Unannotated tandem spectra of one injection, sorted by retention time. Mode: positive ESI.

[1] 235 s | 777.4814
```text
(777.481,999),
(760.445,44),
(759.577,7),
(759.491,36),
(742.454,43),
(717.952,28),
(717.389,14),
(704.417,7),
(704.395,146),
(695.380,7),
(686.383,81),
(673.400,7),
(648.363,34),
(648.329,220),
(630.317,20),
(617.395,7),
(592.288,32),
(592.250,21),
(553.043,12),
(524.286,28),
(524.269,81),
(524.250,34),
(468.199,17),
(387.230,10),
(387.174,10),
(306.117,23),
(260.170,7),
(219.173,322),
(219.081,73),
(184.079,29),
(179.108,66),
(163.112,44)
```

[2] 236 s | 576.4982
```text
(576.492,937),
(559.468,999),
(557.696,12),
(541.460,140),
(523.449,70),
(489.388,12),
(475.377,13),
(461.355,15),
(457.360,12),
(447.347,20),
(375.321,16),
(363.244,15),
(361.301,12),
(305.245,18),
(291.230,13),
(281.162,12),
(279.232,469),
(261.219,22),
(243.213,20),
(223.168,15),
(209.150,17),
(195.136,16),
(191.142,25),
(187.150,12),
(177.125,12),
(173.131,21),
(161.132,12),
(151.149,12),
(149.131,14),
(137.132,11),
(135.115,14),
(123.118,15),
(121.100,12),
(109.101,12),
(95.087,21),
(81.071,19)
```

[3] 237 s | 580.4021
```text
(580.403,816),
(563.499,23),
(563.373,999),
(562.490,184),
(545.497,21),
(545.414,19),
(544.500,13),
(544.476,24),
(520.353,12),
(443.279,60),
(443.261,18),
(429.297,74),
(427.289,19),
(325.135,29),
(302.171,37),
(302.143,525),
(301.140,466),
(293.235,15),
(293.208,39),
(275.193,11),
(265.213,20),
(133.065,19),
(119.085,279)
```

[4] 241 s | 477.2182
```text
(477.219,999),
(460.349,29),
(460.326,21),
(460.285,148),
(459.449,37),
(459.415,64),
(459.382,37),
(436.325,21),
(435.168,855),
(418.190,27),
(417.167,121),
(417.149,59),
(417.086,20),
(417.037,34),
(416.838,34),
(415.027,34),
(394.210,26),
(391.292,104),
(379.107,128),
(357.049,63),
(335.176,30),
(307.158,23),
(229.004,313),
(219.169,44),
(219.076,22),
(183.041,170),
(165.029,78),
(163.120,34),
(159.024,39),
(149.022,68),
(129.010,20),
(117.009,49),
(87.092,27),
(87.074,37),
(86.071,100),
(59.063,66)
```

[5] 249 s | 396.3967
```text
(379.368,147),
(379.240,98),
(295.198,86),
(276.056,209),
(118.128,55),
(118.119,55),
(118.044,109),
(88.113,35),
(59.062,999)
```

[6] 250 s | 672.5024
```text
(672.507,999),
(655.554,16),
(655.492,13),
(655.439,20),
(655.414,20),
(655.385,20),
(655.259,8),
(637.493,8),
(637.472,8),
(637.447,41),
(614.421,8),
(610.316,11),
(600.453,11),
(577.066,7),
(547.023,32),
(483.369,57),
(467.379,21),
(459.268,42),
(413.244,12),
(399.240,23),
(399.222,10),
(394.299,201),
(393.293,144),
(309.239,11),
(302.144,9),
(301.145,11),
(227.122,15),
(184.070,19),
(177.092,85),
(133.088,5),
(133.065,7)
```

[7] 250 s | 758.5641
```text
(758.563,999),
(414.259,5),
(367.245,7),
(184.072,145),
(59.063,5)
```

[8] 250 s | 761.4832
```text
(761.480,999),
(744.452,83),
(743.553,8),
(701.393,24),
(688.424,7),
(688.377,21),
(679.383,7),
(219.173,573),
(203.142,13),
(184.073,19),
(179.106,22)
```

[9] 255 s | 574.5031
```text
(574.496,474),
(557.524,13),
(557.470,745),
(539.466,249),
(521.452,90),
(515.346,15),
(473.366,20),
(465.430,280),
(455.329,12),
(437.435,550),
(419.423,246),
(401.427,18),
(401.412,50),
(359.293,14),
(339.332,20),
(325.314,25),
(311.297,16),
(297.281,17),
(296.185,48),
(279.234,17),
(279.159,999),
(277.214,17),
(269.242,18),
(251.234,14),
(241.220,15),
(237.219,15),
(233.232,12),
(227.194,14),
(219.203,13),
(205.085,405),
(185.156,26),
(184.182,17),
(167.144,17),
(157.125,16),
(149.130,16),
(149.022,547)
```

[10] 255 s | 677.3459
```text
(677.350,999),
(675.178,11),
(660.392,6),
(659.471,6),
(641.480,6),
(641.416,6),
(619.409,21),
(619.378,10),
(619.280,6),
(617.479,14),
(617.450,28),
(617.410,20),
(617.199,30),
(617.165,51),
(616.182,15),
(579.528,30),
(579.504,7),
(543.362,8),
(513.254,14),
(492.216,5),
(413.253,10),
(287.135,13),
(197.103,8),
(59.062,59)
```

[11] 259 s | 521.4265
```text
(521.433,999),
(504.351,14),
(504.321,14),
(504.293,23),
(503.461,11),
(503.402,36),
(503.344,36),
(503.109,48),
(463.363,44),
(461.387,9),
(461.065,17),
(356.950,11),
(351.201,20),
(340.000,11),
(299.066,11),
(282.050,20),
(281.050,184),
(265.012,7),
(223.068,53),
(223.054,16),
(207.034,26),
(190.999,6),
(184.073,35),
(131.164,15),
(131.117,13),
(131.101,20),
(130.160,28),
(130.101,35),
(102.125,14),
(59.063,60)
```

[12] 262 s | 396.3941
```text
(396.393,999),
(379.363,86),
(379.346,14),
(379.326,33),
(379.299,114),
(379.104,24),
(378.362,43),
(378.336,33),
(361.367,16),
(361.312,24),
(361.009,24),
(351.336,31),
(336.191,31),
(295.230,29),
(295.207,13),
(295.188,68),
(293.999,14),
(277.178,28),
(276.057,21),
(213.068,12),
(211.130,24),
(172.038,16),
(163.145,21),
(123.121,9),
(118.123,115),
(118.093,14),
(118.085,17),
(109.102,13),
(88.117,28),
(88.080,12),
(59.945,10),
(59.063,903)
```

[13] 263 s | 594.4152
```text
(594.415,910),
(577.536,18),
(577.476,176),
(577.389,999),
(559.479,194),
(541.463,91),
(523.443,19),
(495.461,17),
(487.063,23),
(487.039,18),
(457.296,53),
(457.004,31),
(443.337,14),
(443.320,52),
(405.377,36),
(307.233,14),
(301.138,15),
(295.231,21),
(291.230,17),
(279.231,61),
(263.231,11),
(133.068,17),
(119.087,292)
```

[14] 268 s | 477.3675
```text
(477.367,999),
(460.306,15),
(460.285,73),
(459.438,33),
(459.271,21),
(445.220,9),
(442.326,12),
(442.296,12),
(436.308,53),
(435.268,6),
(435.183,17),
(417.153,8),
(417.030,6),
(391.294,45),
(376.282,46),
(353.020,5),
(311.180,10),
(301.148,19),
(234.889,11),
(229.006,13),
(199.136,25),
(199.105,8),
(158.103,5),
(149.023,28),
(133.081,17),
(89.061,7),
(88.113,9),
(87.092,8),
(87.077,5),
(86.071,19),
(59.063,262)
```

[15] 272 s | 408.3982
```text
(391.283,728),
(279.159,114),
(261.148,44),
(167.034,152),
(149.023,999),
(130.160,12),
(121.030,15),
(113.133,31),
(71.087,29),
(59.063,10),
(57.072,22)
```

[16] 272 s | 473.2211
```text
(473.221,484),
(417.159,999),
(413.265,16),
(387.152,12),
(361.096,107),
(305.034,48),
(287.021,12),
(229.002,43),
(210.991,29),
(165.030,42),
(159.021,14),
(147.117,35),
(147.020,101),
(117.010,13)
```

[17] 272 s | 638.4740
```text
(638.477,36),
(621.309,999),
(597.402,25),
(377.087,34),
(360.328,11),
(321.031,19),
(301.140,177)
```

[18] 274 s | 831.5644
```text
(831.566,999),
(800.973,6),
(796.519,21),
(795.556,15),
(772.573,6),
(771.655,12),
(771.506,6),
(771.462,13),
(771.431,25),
(771.385,6),
(771.228,6),
(769.410,6),
(758.417,12),
(734.558,9),
(702.363,20),
(695.505,37),
(659.017,14),
(628.328,24),
(625.375,8),
(572.518,8),
(554.515,5),
(495.203,7),
(479.936,7),
(460.168,23),
(441.297,307),
(413.265,340),
(231.176,76),
(219.172,40),
(219.081,6),
(184.072,43),
(175.114,6)
```

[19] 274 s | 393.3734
```text
(393.372,258),
(376.262,25),
(281.174,97),
(281.159,72),
(280.165,97),
(279.163,39),
(267.263,20),
(263.148,21),
(219.083,16),
(213.085,10),
(213.065,10),
(169.040,82),
(168.037,136),
(167.037,123),
(151.028,557),
(150.027,999),
(149.023,902),
(123.035,11),
(122.032,20),
(121.028,35),
(114.134,11),
(114.096,10),
(113.133,42),
(109.101,144),
(72.088,41),
(71.088,50),
(67.056,27),
(58.077,19),
(57.072,20)
```

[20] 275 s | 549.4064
```text
(549.407,999),
(532.412,41),
(532.394,80),
(532.274,20),
(489.256,328),
(469.360,19),
(469.340,67),
(429.311,36),
(429.290,18),
(428.362,24),
(427.292,39),
(427.278,18),
(377.106,54),
(361.256,45),
(349.253,33),
(319.233,42),
(317.106,98),
(283.204,42),
(273.118,44),
(267.205,55),
(264.998,29),
(253.202,21),
(239.146,18),
(225.164,40),
(221.139,35),
(211.146,26),
(197.136,29),
(173.127,31),
(171.121,25),
(159.114,30),
(157.099,22),
(145.101,30),
(137.096,33),
(133.099,59),
(133.060,25),
(119.088,36)
```

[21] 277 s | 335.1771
```text
(335.177,999),
(283.135,12),
(281.127,35),
(279.111,160),
(271.206,305),
(265.141,34),
(256.182,22),
(251.083,33),
(243.178,134),
(241.170,43),
(234.127,21),
(231.175,53),
(227.078,47),
(223.056,73),
(215.155,31),
(215.141,136),
(213.167,41),
(159.080,35),
(152.045,9),
(149.021,94),
(141.072,33),
(57.070,32)
```

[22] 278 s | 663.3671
```text
(663.368,999),
(643.311,20),
(627.426,6),
(622.345,6),
(622.322,11),
(621.332,11),
(621.308,17),
(607.390,78),
(607.347,8),
(605.315,26),
(605.293,12),
(603.472,8),
(603.408,6),
(568.122,5),
(556.120,18),
(552.075,11),
(551.335,33),
(551.310,9),
(543.123,8),
(509.181,5),
(495.284,11),
(495.269,20),
(495.236,14),
(490.061,34),
(490.031,8),
(478.053,10),
(439.201,7),
(414.264,7),
(401.981,18),
(369.344,11),
(185.077,23),
(184.074,37),
(175.121,16),
(59.063,25)
```

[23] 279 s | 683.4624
```text
(683.458,920),
(643.290,270),
(624.433,20),
(623.317,999),
(622.314,170),
(621.311,41),
(567.253,129),
(566.250,61),
(565.251,18),
(511.190,132),
(510.188,83),
(509.188,12),
(455.129,20),
(454.125,25),
(337.178,11),
(336.181,20),
(335.172,10),
(280.115,12),
(279.114,22),
(272.208,15),
(223.051,16),
(59.063,35)
```

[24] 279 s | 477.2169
```text
(477.214,61),
(417.158,999),
(361.095,266),
(335.177,449),
(305.034,99),
(279.115,200),
(271.207,128),
(243.176,27),
(241.064,18),
(223.051,104),
(215.142,71),
(213.162,23),
(205.042,14),
(193.039,16),
(159.082,15),
(147.115,18),
(59.062,37),
(57.073,14)
```

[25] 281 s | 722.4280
```text
(722.424,999),
(720.126,8),
(621.310,702),
(565.248,43),
(509.184,61),
(453.123,13),
(433.153,16),
(335.176,11),
(279.114,9),
(102.128,273),
(101.108,25)
```

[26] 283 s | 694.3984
```text
(694.398,999),
(621.307,169),
(579.533,167),
(565.238,7),
(509.204,6),
(509.184,16),
(453.127,5),
(335.174,5),
(74.099,96)
```

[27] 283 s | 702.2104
```text
(702.212,999),
(685.195,26),
(667.176,149),
(651.144,26),
(644.291,140),
(643.292,54),
(519.137,35),
(503.108,22),
(463.131,21),
(445.121,435),
(429.089,434),
(415.030,10),
(371.101,576),
(355.070,580),
(341.019,265),
(324.983,12),
(315.091,36),
(297.081,105),
(281.050,184),
(266.999,108),
(265.020,6),
(250.970,6),
(223.063,144),
(221.083,14),
(207.033,39),
(167.054,9),
(149.046,13),
(147.066,15),
(73.049,12)
```

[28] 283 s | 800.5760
```text
(800.577,715),
(782.567,999),
(643.298,11),
(185.077,14),
(184.074,192)
```

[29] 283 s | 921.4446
```text
(921.444,646),
(644.292,10),
(643.292,999),
(301.143,165)
```

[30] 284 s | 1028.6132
```text
(1028.607,194),
(638.335,390),
(622.317,10),
(621.310,999),
(565.245,80),
(509.186,45),
(391.286,23),
(335.173,13)
```

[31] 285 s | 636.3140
```text
(636.322,148),
(622.308,84),
(621.333,392),
(621.309,999),
(619.314,439),
(619.286,334),
(565.271,160),
(565.237,300),
(533.341,155),
(509.211,76),
(509.181,152),
(337.143,31)
```

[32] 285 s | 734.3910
```text
(734.391,864),
(717.464,18),
(716.523,14),
(674.491,10),
(674.362,10),
(621.307,999),
(618.192,16),
(565.258,17),
(509.187,50),
(453.142,13),
(433.153,30),
(271.210,14),
(184.075,32),
(114.091,46),
(111.092,13)
```

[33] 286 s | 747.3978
```text
(747.401,999),
(729.544,21),
(687.372,16),
(627.337,37),
(627.304,29),
(627.284,12),
(622.310,12),
(606.530,8),
(282.279,16),
(184.072,64),
(127.124,8),
(127.098,471),
(127.074,8),
(126.108,18),
(125.109,10),
(121.102,7),
(110.071,11),
(85.076,20),
(60.066,7),
(59.063,13)
```

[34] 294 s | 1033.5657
```text
(1033.569,999),
(643.291,707),
(413.265,488)
```

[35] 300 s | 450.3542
```text
(433.330,337),
(433.217,16),
(427.364,16),
(415.360,257),
(409.362,181),
(391.281,42),
(389.924,15),
(387.167,19),
(289.184,23),
(261.174,26),
(191.104,14),
(151.081,26),
(151.071,33),
(149.023,90),
(141.164,19),
(85.100,17),
(71.088,36),
(60.082,47),
(60.066,116),
(59.062,999),
(57.073,21)
```

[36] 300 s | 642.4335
```text
(642.437,802),
(625.496,29),
(625.412,999),
(625.337,36),
(625.314,37),
(625.207,11),
(607.497,10),
(601.456,69),
(601.426,26),
(589.481,25),
(569.238,10),
(519.321,29),
(505.356,102),
(505.301,13),
(467.381,25),
(385.290,68),
(369.232,13),
(313.263,12),
(119.084,29),
(105.069,87),
(83.048,15)
```

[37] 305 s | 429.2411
```text
(393.202,81),
(383.323,40),
(346.196,76),
(341.012,38),
(205.119,293),
(191.106,42),
(165.093,999),
(109.104,107),
(72.046,35),
(59.061,118)
```

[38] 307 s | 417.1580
```text
(417.160,999),
(400.353,58),
(390.169,35),
(387.290,7),
(387.270,22),
(387.255,10),
(386.761,54),
(361.092,85),
(358.251,15),
(357.749,50),
(357.247,496),
(356.128,8),
(348.751,28),
(348.245,113),
(335.183,57),
(305.039,24),
(279.118,48),
(271.198,31),
(265.269,7),
(264.263,24),
(239.142,12),
(236.236,32),
(228.999,82),
(223.049,21),
(222.018,29),
(215.140,18),
(213.167,8),
(184.080,8),
(165.031,9),
(162.944,41),
(161.138,10),
(147.116,54),
(147.022,16),
(119.088,8),
(118.922,11),
(57.075,11)
```

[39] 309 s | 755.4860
```text
(755.496,999),
(698.524,7),
(697.525,455),
(638.449,124),
(572.480,6),
(514.456,76),
(365.165,8),
(365.134,6),
(185.078,9),
(184.071,22)
```

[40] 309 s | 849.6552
```text
(849.655,778),
(675.542,999),
(657.529,12),
(184.073,226)
```

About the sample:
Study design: Untargeted lipidomics compares hepatic lipid profiles of wild type and knockout mice fed a high fat diet for 10 weeks. Each sample pooled liver tissue from three mice of the same group.
Method: QTOF positive mode
Run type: pooled QC
Project: Metabolomics Workbench ST000683 - GNPS - Untargeted Lipidomics for hepatic lipid profile wild type versus knockout
